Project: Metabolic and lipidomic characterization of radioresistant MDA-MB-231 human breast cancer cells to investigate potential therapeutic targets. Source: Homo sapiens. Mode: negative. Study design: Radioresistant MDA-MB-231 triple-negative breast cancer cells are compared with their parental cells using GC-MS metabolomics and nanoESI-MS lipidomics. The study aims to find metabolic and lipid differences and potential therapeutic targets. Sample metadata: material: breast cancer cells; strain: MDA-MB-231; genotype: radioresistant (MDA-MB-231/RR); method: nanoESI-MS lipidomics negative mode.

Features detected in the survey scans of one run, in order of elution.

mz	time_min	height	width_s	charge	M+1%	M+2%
784.0	0.56	4.9e3	6	-	-	-
600.3	0.56	4.1e3	2	-	-	-
598.4	0.56	3.9e3	7	-	-	-
606.0	0.56	3.9e3	9	-	-	-
642.0	0.56	3.7e3	5	-	-	-
611.6	0.56	4.8e3	4	-	-	-
888.6	0.56	4.0e3	5	1	75	-
626.0	0.56	3.5e3	7	-	-	-
744.6	0.56	3.4e3	8	-	-	-
548.1	0.56	3.3e3	8	-	-	-
1071.3	0.56	2.9e3	3	-	-	-
747.6	0.56	8.2e3	11	-	-	-
863.6	0.56	4.9e3	10	1	58	-
575.9	0.56	4.6e3	1	-	-	-
861.6	0.56	3.6e3	7	-	-	-
1095.7	0.56	3.6e3	4	-	-	-
1035.6	0.56	3.2e3	4	-	-	-
746.5	0.56	3.2e3	6	-	-	-
624.8	0.56	3.0e3	3	-	-	-
595.5	0.57	4.9e3	1	-	-	-
1041.6	0.57	4.1e3	3	1	67	-
640.1	0.57	3.8e3	8	-	-	-
635.0	0.57	3.3e3	7	-	-	-
612.1	0.57	7.2e3	14	-	-	-
565.8	0.57	7.1e3	4	-	-	-
666.2	0.57	6.9e3	1	1	43	-
818.5	0.57	6.4e3	12	-	-	-
538.9	0.57	5.8e3	12	-	-	-
567.1	0.57	5.6e3	5	-	-	-
576.1	0.57	5.1e3	8	-	-	-
1067.8	0.57	4.3e3	14	-	-	-
1062.4	0.57	3.9e3	10	-	-	-
630.3	0.57	3.5e3	2	-	-	-
1064.4	0.57	3.5e3	5	-	-	-
1038.6	0.57	3.5e3	6	-	-	-
628.2	0.57	3.3e3	2	-	-	-
629.8	0.57	3.1e3	2	-	-	-
595.2	0.57	7.2e3	17	-	-	-
592.0	0.57	5.9e3	4	-	-	-
626.1	0.57	3.8e3	7	-	-	-
589.2	0.57	3.6e3	4	-	-	-
762.4	0.57	3.5e3	7	-	-	-
582.3	0.57	6.4e3	7	-	-	-
590.1	0.57	5.9e3	7	-	-	-
511.1	0.57	5.0e3	3	-	-	-
607.8	0.57	5.0e3	2	-	-	-
1065.3	0.57	4.1e3	6	-	-	-
831.5	0.57	4.1e3	9	-	-	-
597.4	0.57	4.0e3	4	-	-	-
581.1	0.57	3.8e3	4	-	-	-
567.7	0.57	3.5e3	1	-	-	-
1028.5	0.57	3.0e3	3	-	-	-
604.2	0.57	3.0e3	6	-	-	-
534.4	0.57	4.6e3	5	-	-	-
639.2	0.57	3.4e3	5	-	-	-
606.9	0.58	5.9e3	11	-	-	-
596.9	0.58	4.6e3	7	-	-	-
556.5	0.58	3.2e3	1	-	-	-
835.5	0.58	5.5e3	5	-	-	-
559.6	0.58	5.4e3	6	-	-	-
614.4	0.58	5.3e3	2	-	-	-
591.7	0.58	4.3e3	3	-	-	-
569.1	0.58	3.6e3	6	-	-	-
577.9	0.58	8.0e3	2	-	-	-
592.1	0.58	6.6e3	9	1	59	-
758.1	0.58	5.6e3	7	-	-	-
549.9	0.58	4.5e3	5	-	-	-
806.1	0.58	4.0e3	2	-	-	-
666.8	0.58	3.2e3	2	-	-	-
812.4	0.58	3.0e3	6	-	-	-
615.5	0.58	6.2e3	6	-	-	-
835.8	0.58	4.4e3	4	-	-	-
639.5	0.58	3.5e3	11	-	-	-
624.4	0.58	3.2e3	4	-	-	-
583.0	0.58	7.3e3	15	-	-	-
580.2	0.58	5.6e3	11	-	-	-
560.6	0.58	5.1e3	4	-	-	-
614.0	0.58	4.9e3	6	-	-	-
537.8	0.58	4.6e3	2	-	-	-
757.6	0.58	4.2e3	6	-	-	-
632.2	0.58	4.2e3	5	-	-	-
1089.5	0.58	3.2e3	12	-	-	-
624.2	0.58	3.1e3	9	-	-	-
718.5	0.59	6.7e3	3	-	-	-
593.5	0.59	4.7e3	2	-	-	-
1064.5	0.59	4.2e3	14	-	-	-
634.2	0.59	4.2e3	4	-	-	-
540.1	0.59	3.9e3	4	-	-	-
568.1	0.59	6.8e3	5	-	-	-
761.0	0.59	6.2e3	5	-	-	-
606.3	0.59	4.5e3	7	-	-	-
766.5	0.59	3.6e3	6	-	-	-
791.4	0.59	3.2e3	10	-	-	-
553.1	0.59	3.1e3	9	-	-	-
1060.5	0.59	3.0e3	7	-	-	-
789.3	0.59	7.5e3	9	-	-	-
792.3	0.59	3.5e3	5	-	-	-
1089.4	0.59	3.5e3	4	-	-	-
578.9	0.59	3.5e3	1	-	-	-
810.0	0.59	3.4e3	2	-	-	-
591.0	0.59	3.3e3	7	-	-	-
1030.1	0.59	3.2e3	6	-	-	-
1014.6	0.59	3.0e3	2	-	-	-
658.8	0.59	3.0e3	3	-	-	-
761.3	0.59	6.4e3	8	-	-	-
666.2	0.59	5.4e3	2	-	-	-
863.7	0.59	5.0e3	3	-	-	-
613.6	0.59	3.2e3	1	-	-	-
605.5	0.59	3.0e3	4	-	-	-
1088.0	0.59	3.0e3	3	-	-	-
609.9	0.59	6.2e3	5	-	-	-
551.1	0.59	4.4e3	10	-	-	-
558.1	0.59	4.2e3	2	-	-	-
783.6	0.59	3.9e3	9	-	-	-
575.6	0.59	3.5e3	2	-	-	-
887.6	0.60	5.9e3	4	-	-	-
748.6	0.60	5.7e3	6	-	-	-
836.5	0.60	3.5e3	11	1	83	-
1043.6	0.60	3.0e3	5	1	69	-
558.9	0.60	7.4e3	9	-	-	-
582.5	0.60	7.2e3	6	-	-	-
761.9	0.60	3.9e3	8	-	-	-
577.0	0.60	3.7e3	7	-	-	-
648.3	0.60	3.5e3	2	-	-	-
833.9	0.60	3.5e3	4	-	-	-
561.2	0.60	7.2e3	7	-	-	-
887.6	0.60	6.4e3	5	-	-	-
618.3	0.60	3.3e3	2	1	60	-
1089.5	0.60	3.2e3	2	-	-	-
578.0	0.60	7.0e3	12	-	-	-
790.2	0.60	4.9e3	6	-	-	-
776.6	0.60	3.7e3	5	-	-	-
861.6	0.60	3.6e3	7	-	-	-
556.3	0.60	3.0e3	2	-	-	-
790.4	0.61	6.3e3	12	-	-	-
550.1	0.61	5.3e3	7	-	-	-
629.9	0.61	4.2e3	5	-	-	-
833.9	0.61	4.0e3	15	-	-	-
820.5	0.61	3.1e3	5	-	-	-
631.0	0.61	5.4e3	6	-	-	-
762.4	0.61	4.3e3	9	-	-	-
1066.3	0.61	3.9e3	5	1	93	-
748.2	0.61	3.1e3	1	-	-	-
608.3	0.61	7.7e3	8	-	-	-
718.6	0.61	7.5e3	4	-	-	-
1040.5	0.61	4.6e3	12	-	-	-
597.1	0.61	4.6e3	4	-	-	-
632.8	0.61	4.4e3	16	-	-	-
888.7	0.61	4.4e3	5	-	-	-
595.6	0.61	4.3e3	5	-	-	-
1042.2	0.61	3.2e3	6	-	-	-
635.2	0.61	3.2e3	4	-	-	-
760.3	0.61	8.1e3	3	-	-	-
599.8	0.61	4.1e3	10	-	-	-
883.5	0.61	3.9e3	8	-	-	-
722.6	0.61	3.6e3	3	-	-	-
557.9	0.61	3.3e3	3	-	-	-
549.0	0.61	3.1e3	9	-	-	-
611.2	0.61	6.3e3	4	-	-	-
757.9	0.61	5.2e3	5	-	-	-
579.9	0.61	4.1e3	2	-	-	-
551.6	0.61	3.6e3	7	-	-	-
1039.4	0.61	3.5e3	8	1	99	-
836.4	0.61	3.4e3	8	-	-	-
1088.3	0.61	3.0e3	8	-	-	-
745.6	0.61	3.0e3	8	-	-	-
579.1	0.62	4.7e3	6	-	-	-
624.0	0.62	3.2e3	7	-	-	-
580.3	0.62	5.9e3	9	-	-	-
818.5	0.62	5.6e3	7	-	-	-
611.4	0.62	4.9e3	2	-	-	-
640.0	0.62	4.4e3	14	-	-	-
810.4	0.62	3.8e3	15	-	-	-
719.8	0.62	3.7e3	1	-	-	-
640.9	0.62	3.5e3	8	-	-	-
805.2	0.62	3.2e3	2	-	-	-
722.7	0.62	3.1e3	1	-	-	-
596.2	0.62	8.1e3	9	-	-	-
588.2	0.62	4.9e3	5	-	-	-
785.1	0.62	4.6e3	1	-	-	-
693.5	0.62	4.0e3	7	1	48	-
626.5	0.62	3.1e3	2	-	-	-
760.1	0.62	7.9e3	3	-	-	-
582.2	0.62	6.1e3	2	-	-	-
589.0	0.62	4.1e3	8	-	-	-
1041.8	0.62	3.2e3	11	-	-	-
607.3	0.63	6.3e3	2	-	-	-
509.1	0.63	4.8e3	11	-	-	-
834.5	0.63	4.1e3	4	-	-	-
539.3	0.63	4.0e3	1	-	-	-
1065.2	0.63	3.9e3	11	-	-	-
667.2	0.63	3.6e3	5	-	-	-
1059.4	0.63	3.0e3	7	-	-	-
607.1	0.63	6.7e3	4	-	-	-
539.2	0.63	6.4e3	10	-	-	-
559.9	0.63	4.4e3	2	-	-	-
619.2	0.63	3.2e3	3	-	-	-
1011.5	0.63	3.0e3	3	-	-	-
747.7	0.63	7.6e3	4	-	-	-
557.0	0.63	4.5e3	4	-	-	-
642.0	0.63	4.2e3	7	1	57	-
749.6	0.63	4.0e3	8	-	-	-
636.8	0.63	3.2e3	11	-	-	-
833.2	0.63	3.2e3	4	-	-	-
1034.4	0.63	3.1e3	2	-	-	-
614.1	0.63	6.0e3	5	-	-	-
606.5	0.63	4.7e3	4	-	-	-
666.3	0.64	7.6e3	2	1	41	-
609.5	0.64	5.1e3	4	-	-	-
750.6	0.64	4.7e3	6	1	55	-
819.5	0.64	4.4e3	5	-	-	-
634.3	0.64	3.8e3	5	-	-	-
864.0	0.64	3.5e3	1	-	-	-
1058.5	0.64	3.4e3	2	-	-	-
533.8	0.64	3.4e3	3	-	-	-
1042.6	0.64	3.1e3	5	-	-	-
559.0	0.64	7.3e3	9	-	-	-
588.0	0.64	5.7e3	8	-	-	-
540.1	0.64	5.2e3	3	-	-	-
719.6	0.64	5.0e3	5	1	50	-
749.6	0.64	3.8e3	5	-	-	-
1062.4	0.64	3.8e3	3	-	-	-
624.3	0.64	3.8e3	2	-	-	-
569.2	0.64	3.3e3	4	-	-	-
744.6	0.64	3.3e3	5	-	-	-
865.5	0.64	3.0e3	5	-	-	-
759.4	0.64	6.5e3	6	-	-	-
758.1	0.64	5.6e3	4	-	-	-
633.0	0.64	4.7e3	9	-	-	-
616.6	0.64	4.6e3	1	-	-	-
630.2	0.64	3.8e3	8	-	-	-
863.8	0.64	3.6e3	2	1	83	-
608.9	0.64	7.0e3	9	-	-	-
535.9	0.64	5.8e3	14	-	-	-
597.9	0.64	4.7e3	18	-	-	-
592.4	0.64	4.5e3	1	-	-	-
534.5	0.64	4.1e3	1	-	-	-
791.5	0.64	3.0e3	1	-	-	-
568.1	0.64	6.3e3	4	-	-	-
559.9	0.64	5.4e3	10	-	-	-
556.7	0.64	5.2e3	4	-	-	-
1068.2	0.64	4.2e3	13	1	84	-
1061.4	0.64	4.0e3	5	-	-	-
484.1	0.64	3.4e3	4	-	-	-
587.9	0.65	5.0e3	17	-	-	-
773.7	0.65	3.0e3	6	-	-	-
1037.0	0.65	2.9e3	4	-	-	-
567.2	0.65	6.1e3	11	-	-	-
835.6	0.65	4.4e3	6	1	85	-
581.1	0.65	4.3e3	9	-	-	-
599.2	0.65	3.5e3	4	-	-	-
693.6	0.65	3.5e3	4	-	-	-
539.1	0.65	6.2e3	5	-	-	-
748.6	0.65	6.1e3	4	-	-	-
509.1	0.65	5.6e3	10	-	-	-
775.5	0.65	4.2e3	2	1	79	-
1040.7	0.65	3.5e3	13	-	-	-
509.4	0.65	3.4e3	2	-	-	-
602.1	0.65	3.3e3	2	-	-	-
643.9	0.65	3.3e3	4	-	-	-
774.5	0.65	3.1e3	3	-	-	-
864.6	0.65	3.0e3	7	-	-	-
758.8	0.65	3.9e3	11	-	-	-
579.5	0.65	3.3e3	4	-	-	-
585.9	0.65	7.6e3	5	-	-	-
666.1	0.65	7.0e3	1	-	-	-
789.2	0.65	6.7e3	8	-	-	-
596.5	0.65	5.3e3	1	-	-	-
538.3	0.65	4.7e3	10	-	-	-
719.5	0.65	4.3e3	3	-	-	-
759.3	0.65	4.0e3	4	-	-	-
766.5	0.65	3.6e3	5	-	-	-
1030.6	0.65	3.4e3	5	-	-	-
552.4	0.65	3.3e3	7	-	-	-
510.6	0.65	3.2e3	3	-	-	-
553.2	0.65	3.1e3	5	-	-	-
511.3	0.65	2.9e3	1	-	-	-
1089.2	0.65	2.9e3	3	-	-	-
576.0	0.66	5.3e3	6	-	-	-
783.9	0.66	4.6e3	16	-	-	-
888.6	0.66	3.1e3	2	-	-	-
790.5	0.66	6.3e3	4	-	-	-
538.0	0.66	4.8e3	9	-	-	-
831.6	0.66	3.8e3	10	-	-	-
1038.7	0.66	3.6e3	9	-	-	-
633.9	0.66	3.2e3	7	-	-	-
608.6	0.66	8.0e3	15	-	-	-
805.6	0.66	5.2e3	10	-	-	-
599.9	0.66	4.4e3	8	-	-	-
597.2	0.66	4.3e3	3	-	-	-
630.8	0.66	4.3e3	6	-	-	-
861.6	0.66	3.8e3	3	-	-	-
626.8	0.66	3.1e3	4	-	-	-
809.6	0.66	4.3e3	11	-	-	-
1068.6	0.66	3.5e3	16	-	-	-
549.0	0.66	3.3e3	7	-	-	-
844.4	0.66	3.2e3	9	-	-	-
785.2	0.67	5.6e3	1	-	-	-
582.0	0.67	4.8e3	6	-	-	-
766.5	0.67	4.6e3	7	-	-	-
575.5	0.67	3.4e3	2	-	-	-
773.6	0.67	3.2e3	9	-	-	-
812.4	0.67	3.1e3	2	-	-	-
536.3	0.67	6.9e3	7	-	-	-
595.3	0.67	6.5e3	11	-	-	-
632.0	0.67	4.9e3	6	-	-	-
609.6	0.67	4.7e3	4	-	-	-
833.7	0.67	3.6e3	4	-	-	-
610.1	0.67	7.8e3	6	-	-	-
613.9	0.67	5.7e3	5	-	-	-
579.1	0.67	5.1e3	8	-	-	-
784.4	0.67	4.8e3	4	-	-	-
776.5	0.67	3.7e3	5	-	-	-
748.1	0.67	3.5e3	2	-	-	-
718.9	0.67	3.5e3	1	-	-	-
578.8	0.67	3.1e3	4	-	-	-
608.0	0.67	7.3e3	6	-	-	-
612.1	0.67	6.6e3	11	-	-	-
614.1	0.67	5.2e3	9	-	-	-
617.1	0.67	4.6e3	17	-	-	-
631.0	0.67	4.0e3	13	-	-	-
618.1	0.67	3.6e3	5	-	-	-
1064.4	0.67	3.6e3	3	-	-	-
744.7	0.67	3.2e3	3	-	-	-
761.5	0.67	6.1e3	2	-	-	-
591.9	0.67	4.7e3	2	-	-	-
790.8	0.67	3.2e3	1	-	-	-
628.3	0.67	3.2e3	8	-	-	-
889.0	0.67	3.1e3	1	-	-	-
808.6	0.68	6.6e3	12	-	-	-
590.1	0.68	6.0e3	7	-	-	-
750.7	0.68	3.7e3	1	-	-	-
834.4	0.68	3.6e3	6	-	-	-
722.6	0.68	3.3e3	4	-	-	-
1060.5	0.68	3.1e3	19	-	-	-
557.2	0.68	4.0e3	2	-	-	-
618.0	0.68	4.0e3	10	1	44	-
540.2	0.68	3.5e3	6	-	-	-
533.9	0.68	3.5e3	9	-	-	-
1089.6	0.68	3.0e3	3	-	-	-
640.7	0.68	3.0e3	7	-	-	-
568.1	0.68	7.9e3	5	1	36	-
666.2	0.68	5.6e3	7	-	-	-
806.4	0.68	5.2e3	9	-	-	-
809.1	0.68	5.0e3	5	-	-	-
863.6	0.68	4.7e3	6	-	-	-
1066.7	0.68	4.5e3	9	-	-	-
831.8	0.68	3.8e3	6	-	-	-
589.0	0.68	3.8e3	6	-	-	-
640.0	0.68	3.5e3	3	-	-	-
1065.5	0.68	3.5e3	1	-	-	-
746.6	0.68	3.2e3	6	-	-	-
592.8	0.68	3.1e3	2	-	-	-
1086.2	0.68	3.1e3	8	-	-	-
616.0	0.68	7.7e3	8	-	-	-
608.4	0.68	7.1e3	13	-	-	-
805.5	0.68	4.0e3	7	-	-	-
1060.7	0.68	3.7e3	6	1	65	-
831.0	0.68	3.4e3	4	-	-	-
589.4	0.68	3.4e3	9	-	-	-
883.6	0.68	3.2e3	5	-	-	-
578.1	0.68	7.3e3	8	-	-	-
626.0	0.68	4.2e3	3	-	-	-
750.5	0.68	3.7e3	12	-	-	-
792.5	0.68	3.4e3	8	1	67	-
1061.7	0.68	3.3e3	3	1	77	-
785.0	0.69	5.3e3	1	-	-	-
819.4	0.69	5.2e3	6	1	57	-
590.3	0.69	5.0e3	2	-	-	-
630.9	0.69	4.2e3	9	-	-	-
1061.4	0.69	3.1e3	5	-	-	-
865.6	0.69	3.1e3	5	1	79	-
718.7	0.69	6.8e3	1	-	-	-
748.8	0.69	4.9e3	2	-	-	-
538.7	0.69	4.7e3	2	-	-	-
509.4	0.69	3.8e3	3	-	-	-
722.6	0.69	3.7e3	2	1	49	-
587.1	0.69	8.2e3	5	-	-	-
560.5	0.69	3.9e3	2	-	-	-
833.8	0.69	3.6e3	1	-	-	-
887.3	0.69	3.3e3	1	1	77	-
1038.3	0.69	3.2e3	7	-	-	-
1043.1	0.69	3.1e3	2	-	-	-
1090.2	0.69	3.0e3	5	-	-	-
535.6	0.69	5.7e3	4	-	-	-
642.1	0.69	4.6e3	5	-	-	-
1066.5	0.69	3.9e3	17	-	-	-
628.3	0.69	3.3e3	2	-	-	-
791.7	0.69	2.9e3	2	-	-	-
759.5	0.70	6.4e3	6	-	-	-
807.0	0.70	5.8e3	4	-	-	-
1012.5	0.70	3.3e3	7	1	86	-
612.3	0.70	7.1e3	7	-	-	-
758.2	0.70	5.0e3	9	-	-	-
560.1	0.70	4.9e3	7	-	-	-
511.0	0.70	4.2e3	7	-	-	-
805.9	0.70	4.2e3	7	-	-	-
1042.5	0.70	3.6e3	5	-	-	-
785.2	0.70	7.6e3	1	-	-	-
582.3	0.70	5.7e3	1	-	-	-
